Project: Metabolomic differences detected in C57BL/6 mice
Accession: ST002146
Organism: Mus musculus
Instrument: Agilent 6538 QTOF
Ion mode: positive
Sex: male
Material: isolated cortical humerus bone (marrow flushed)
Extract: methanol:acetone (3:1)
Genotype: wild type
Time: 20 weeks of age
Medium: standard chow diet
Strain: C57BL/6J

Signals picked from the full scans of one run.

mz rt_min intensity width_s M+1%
355.279 22.39 1.4e3 16 -
260.942 22.39 1.4e3 22 -
270.311 22.39 1.2e3 35 -
522.594 22.41 2.5e3 14 -
282.277 22.41 1.7e3 11 -
600.869 22.41 1.3e3 11 -
333.144 22.41 1.3e3 8 -
494.558 22.41 1.2e3 53 -
184.883 22.43 8.4e3 44 -
305.154 22.43 5.6e3 12 -
198.121 22.43 4.9e3 16 -
404.912 22.43 3.7e3 16 -
658.817 22.43 1.5e3 20 -
726.802 22.43 1.3e3 26 -
709.819 22.45 2.1e3 16 -
184.108 22.45 1.4e3 19 -
365.133 22.45 1.3e3 10 -
835.760 22.45 1.3e3 46 -
522.586 22.48 3.1e3 44 -
206.890 22.48 2.3e3 60 -
505.852 22.48 2.1e3 48 -
399.298 22.48 1.8e3 20 -
240.224 22.48 1.8e3 18 -
208.886 22.48 1.7e3 41 -
168.151 22.48 1.6e3 18 -
852.752 22.48 1.4e3 14 -
336.925 22.50 4.9e3 10 -
311.923 22.50 2.7e3 44 -
296.289 22.50 2.3e3 57 -
551.624 22.50 2.3e3 59 -
116.106 22.50 2.3e3 15 -
240.230 22.50 2.0e3 44 -
683.812 22.50 1.3e3 23 -
379.913 22.52 3.2e3 42 -
213.139 22.52 2.9e3 22 -
332.325 22.52 2.3e3 40 -
273.160 22.52 1.9e3 35 -
111.088 22.52 1.7e3 11 -
310.303 22.52 1.5e3 45 -
819.786 22.52 1.4e3 22 -
